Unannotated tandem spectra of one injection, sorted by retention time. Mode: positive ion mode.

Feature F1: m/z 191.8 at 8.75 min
173.9, 100%; 173.0, 72%; 122.7, 29%
182.9, 28%; 61.8, 17%; 174.9, 15%
161.9, 13%; 117.9, 10%; 164.0, 8%
118.9, 5%; 145.0, 4%; 149.9, 4%
181.9, 3%; 131.0, 3%; 62.7, 2%
154.9, 2%; 95.0, 2%

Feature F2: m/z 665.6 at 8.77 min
523.2, 100%; 605.3, 92%; 647.2, 78%
619.3, 53%; 648.3, 32%; 590.3, 29%
606.4, 28%; 524.1, 22%; 538.2, 22%
493.2, 21%; 567.3, 20%; 550.3, 18%
520.2, 16%; 465.2, 15%; 620.3, 13%
480.2, 13%; 476.1, 12%; 507.2, 10%
505.2, 10%; 477.2, 10%; 423.3, 10%
341.0, 10%; 646.1, 10%; 521.2, 9%
549.3, 9%; 591.2, 9%; 603.2, 8%
623.3, 8%; 621.4, 7%; 478.2, 7%
568.3, 7%; 522.2, 7%; 494.4, 6%
451.2, 6%; 463.2, 6%; 539.3, 6%

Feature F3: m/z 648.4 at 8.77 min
480.2, 100%; 465.2, 54%; 603.2, 21%
505.2, 17%; 437.2, 13%; 466.2, 13%
606.4, 12%; 629.1, 12%; 630.2, 11%
481.3, 10%; 393.1, 10%; 423.3, 9%
578.3, 8%; 588.4, 8%; 510.2, 8%
409.2, 7%; 577.2, 7%; 604.5, 6%
601.3, 6%; 436.1, 6%; 511.4, 6%
607.3, 4%; 383.0, 4%; 364.1, 4%
323.2, 4%; 506.2, 4%; 587.2, 4%
589.5, 4%; 338.0, 4%; 461.1, 4%
277.9, 3%; 502.1, 3%; 424.4, 3%
605.3, 3%; 383.6, 3%; 346.2, 3%

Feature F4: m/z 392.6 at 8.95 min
377.2, 100%; 295.2, 47%; 252.1, 43%
175.0, 28%; 378.2, 26%; 253.1, 22%
238.1, 21%; 230.2, 18%; 360.3, 17%
239.1, 15%; 161.0, 13%; 375.2, 12%
245.9, 12%; 334.1, 11%; 296.1, 11%
281.1, 11%; 320.2, 10%; 306.2, 10%
292.1, 9%; 361.2, 8%; 376.3, 8%
280.1, 8%; 278.1, 7%; 294.1, 7%
348.2, 6%; 226.1, 6%; 293.2, 6%
307.2, 6%; 309.2, 5%; 240.0, 5%
321.2, 5%; 160.0, 5%; 279.1, 5%
282.0, 5%; 308.3, 5%; 364.2, 5%

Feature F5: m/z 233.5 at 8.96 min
215.0, 100%; 175.0, 53%; 205.0, 44%
216.0, 31%; 187.0, 18%; 117.9, 13%
172.9, 13%; 189.0, 9%; 223.9, 9%
103.8, 8%; 162.9, 8%; 190.1, 8%
176.2, 7%; 191.0, 6%; 86.0, 6%
162.0, 6%; 197.0, 6%; 147.1, 5%
224.8, 5%; 120.9, 5%; 214.2, 5%
206.1, 5%; 172.0, 4%; 158.9, 4%
171.2, 4%; 129.9, 4%; 144.0, 4%
131.0, 4%; 177.1, 4%; 217.0, 4%
188.0, 3%; 173.9, 3%; 149.1, 3%
94.0, 3%; 209.8, 3%; 150.0, 3%

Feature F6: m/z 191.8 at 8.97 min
172.9, 100%; 173.9, 94%; 183.0, 40%
61.8, 18%; 122.8, 18%; 161.9, 14%
174.9, 13%; 163.9, 9%; 118.0, 8%
118.8, 7%; 170.8, 7%; 181.9, 6%
179.2, 4%; 149.9, 4%; 183.7, 4%
162.8, 4%; 62.8, 3%; 145.0, 3%
148.1, 2%

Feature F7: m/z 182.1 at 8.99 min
137.9, 100%; 153.1, 15%; 94.8, 14%
149.0, 12%; 110.1, 11%; 136.3, 8%
170.0, 8%; 165.3, 5%

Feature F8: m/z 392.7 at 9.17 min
377.2, 100%; 295.1, 48%; 252.0, 38%
175.0, 28%; 378.2, 27%; 238.1, 25%
253.0, 22%; 230.1, 20%; 239.0, 17%
375.2, 16%; 360.2, 16%; 320.2, 12%
306.2, 11%; 296.2, 11%; 160.9, 11%
246.0, 9%; 334.2, 9%; 294.1, 9%
376.2, 9%; 292.1, 9%; 361.3, 8%
278.2, 8%; 226.1, 7%; 281.1, 7%
279.1, 7%; 240.1, 6%; 266.1, 6%
309.2, 6%; 280.1, 5%; 348.2, 5%
160.0, 5%; 335.2, 5%; 321.2, 5%
307.1, 5%; 293.1, 4%; 308.2, 4%

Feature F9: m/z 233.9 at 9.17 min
165.9, 100%; 207.1, 62%; 162.0, 58%
109.9, 40%; 190.0, 20%; 217.0, 19%
137.9, 12%; 69.9, 7%; 215.0, 5%
175.0, 4%; 216.0, 3%; 191.0, 3%
218.1, 2%

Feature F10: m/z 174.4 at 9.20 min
160.5, 100%; 165.0, 71%; 159.1, 65%
148.2, 42%; 131.9, 38%; 138.0, 30%
72.9, 11%; 143.8, 11%; 130.2, 9%
146.8, 8%; 96.9, 5%; 128.0, 5%

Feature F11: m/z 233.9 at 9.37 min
165.9, 100%; 207.1, 62%; 162.0, 54%
109.9, 43%; 189.9, 20%; 217.1, 20%
137.9, 12%; 69.8, 8%; 191.0, 4%
215.0, 4%; 175.0, 3%; 218.0, 3%
216.0, 3%

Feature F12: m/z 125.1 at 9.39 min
84.7, 100%; 107.8, 33%; 107.0, 19%
113.4, 15%; 82.8, 12%; 104.8, 11%
112.3, 10%; 97.0, 9%; 115.2, 8%
112.8, 8%; 81.0, 7%; 83.9, 6%
74.0, 6%; 94.9, 6%; 105.9, 6%
81.9, 6%; 79.0, 5%; 108.7, 4%
100.9, 4%; 68.5, 3%; 96.0, 3%
122.2, 3%; 98.0, 3%; 103.9, 2%
88.1, 2%; 125.0, 2%; 93.8, 2%
69.9, 2%

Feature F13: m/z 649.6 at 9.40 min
631.3, 100%; 507.2, 74%; 603.3, 50%
589.3, 48%; 632.3, 38%; 325.1, 25%
489.2, 23%; 477.2, 22%; 574.3, 20%
449.1, 17%; 549.4, 15%; 508.2, 15%
590.3, 14%; 550.3, 14%; 604.3, 14%
522.2, 13%; 504.2, 13%; 460.2, 13%
567.4, 12%; 447.2, 12%; 407.2, 11%
461.3, 11%; 587.3, 10%; 464.3, 9%
307.1, 9%; 365.2, 8%; 630.4, 7%
505.3, 7%; 566.3, 6%; 575.3, 6%
319.2, 6%; 322.1, 6%; 490.2, 6%
491.3, 6%; 462.3, 6%; 588.3, 6%

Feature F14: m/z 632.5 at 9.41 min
449.1, 100%; 464.2, 88%; 489.2, 44%
613.3, 31%; 614.4, 27%; 322.1, 27%
450.2, 24%; 571.4, 23%; 572.3, 21%
587.3, 20%; 532.2, 20%; 319.2, 17%
407.4, 16%; 590.2, 16%; 340.0, 15%
347.3, 15%; 561.3, 14%; 589.2, 12%
471.2, 11%; 504.3, 10%; 604.5, 10%
510.2, 10%; 377.2, 9%; 296.2, 9%
467.2, 9%; 533.4, 9%; 588.1, 9%
465.3, 8%; 531.3, 8%; 431.1, 8%
559.3, 8%; 585.3, 7%; 560.0, 7%
445.3, 7%; 307.0, 6%; 511.1, 6%

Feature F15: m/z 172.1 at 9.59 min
152.9, 100%; 154.0, 20%; 130.0, 13%
129.0, 12%; 126.0, 11%; 124.9, 9%
84.9, 8%; 143.1, 6%; 111.9, 6%
154.9, 5%; 100.0, 4%; 135.0, 4%
140.9, 3%; 112.9, 3%; 85.8, 3%
162.7, 2%; 56.8, 2%; 69.9, 2%

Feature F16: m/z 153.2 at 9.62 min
134.9, 100%; 111.8, 70%; 110.8, 54%
133.9, 38%; 129.8, 28%; 105.9, 23%
140.5, 22%; 136.0, 19%; 143.7, 18%
109.9, 16%; 128.8, 16%; 106.9, 13%
141.3, 13%; 94.9, 11%; 125.0, 10%
123.0, 10%; 108.9, 10%; 92.9, 7%
81.0, 7%; 123.9, 5%; 70.9, 5%
126.0, 5%; 132.4, 4%; 131.2, 4%
83.9, 4%; 107.9, 3%; 131.9, 3%
142.8, 3%; 71.9, 3%; 81.9, 3%
121.0, 3%; 69.9, 3%; 144.5, 3%
91.9, 3%; 96.9, 3%; 147.0, 2%

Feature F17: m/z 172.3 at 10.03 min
152.9, 100%; 129.9, 88%; 153.9, 80%
155.0, 42%; 159.7, 37%; 128.9, 24%
126.0, 24%; 127.0, 23%; 85.0, 19%
112.0, 16%; 114.0, 16%; 125.0, 15%
151.0, 14%; 56.8, 13%; 144.0, 12%
128.0, 11%; 130.8, 10%; 71.9, 9%
83.9, 7%; 99.9, 7%; 141.0, 7%
86.0, 7%; 143.0, 7%; 151.8, 6%
116.1, 6%; 114.9, 6%; 110.8, 5%
163.5, 5%; 142.1, 5%; 148.2, 5%
145.1, 5%; 135.9, 5%; 69.9, 4%
137.1, 4%; 158.5, 4%; 156.0, 4%

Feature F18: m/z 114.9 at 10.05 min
69.8, 100%; 85.8, 83%; 96.8, 45%
86.9, 17%; 95.9, 13%; 79.0, 6%
102.3, 4%; 98.0, 4%; 68.8, 3%
103.3, 3%

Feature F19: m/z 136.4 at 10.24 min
118.9, 100%; 120.0, 15%; 127.1, 15%
94.9, 11%; 109.0, 7%; 108.0, 4%
91.0, 4%; 115.9, 3%; 122.0, 3%
106.9, 3%; 121.3, 2%; 81.0, 2%

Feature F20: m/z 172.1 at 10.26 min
152.9, 100%; 154.0, 34%; 129.9, 25%
159.8, 22%; 128.9, 18%; 155.0, 12%
142.9, 10%; 150.9, 9%; 112.0, 8%
125.9, 7%; 124.9, 7%; 126.9, 7%
161.9, 6%; 85.0, 6%; 113.9, 5%
135.0, 5%; 159.3, 4%; 151.8, 4%
83.9, 3%; 56.9, 3%; 141.0, 3%
162.6, 3%; 100.0, 3%; 128.0, 3%
144.0, 3%; 98.9, 3%; 85.9, 2%
71.9, 2%; 112.8, 2%; 148.0, 2%

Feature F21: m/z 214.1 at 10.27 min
195.0, 100%; 197.0, 40%; 196.0, 36%
192.4, 18%; 151.9, 18%; 168.0, 11%
155.0, 10%; 193.0, 8%; 201.9, 8%
175.1, 7%; 185.1, 7%; 167.0, 7%
154.0, 6%; 186.0, 4%; 115.9, 4%
170.9, 4%; 204.5, 4%; 153.0, 4%
83.9, 4%; 199.6, 3%; 123.0, 3%
169.0, 3%; 172.0, 3%; 183.1, 3%
170.0, 2%; 204.0, 2%; 201.3, 2%

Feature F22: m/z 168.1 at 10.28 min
83.9, 100%; 139.9, 67%; 138.9, 41%
151.0, 23%; 82.0, 16%; 150.2, 14%
140.7, 12%; 149.2, 10%; 125.0, 8%
108.6, 8%; 107.9, 8%; 138.0, 7%
112.0, 6%; 123.9, 6%; 79.0, 5%
82.8, 5%; 99.8, 4%; 71.0, 4%
157.6, 4%; 110.0, 3%; 144.1, 3%
125.8, 3%; 71.7, 3%

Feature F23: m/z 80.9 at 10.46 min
69.7, 100%; 78.9, 41%; 60.8, 25%

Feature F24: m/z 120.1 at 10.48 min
101.9, 100%; 73.8, 87%; 72.8, 36%
71.8, 13%; 58.9, 10%; 59.9, 4%
108.0, 3%; 102.9, 3%; 57.8, 2%

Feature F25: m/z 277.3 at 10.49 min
247.0, 100%; 157.2, 31%; 235.0, 23%
246.0, 12%; 158.0, 10%; 140.0, 4%
247.5, 3%

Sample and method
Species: Streptomyces coelicolor
Instrument: LTQ FT
Preparation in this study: nanoDESI-MS directly from colonies on agar; polar and non-polar extraction solvents; LTQ FT instrument.
Sample: treatment: HYM signaling metabolite; strain: M145; material: colony on agar
Data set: Streptomyces coelicolor vs. bacterial signaling molecules
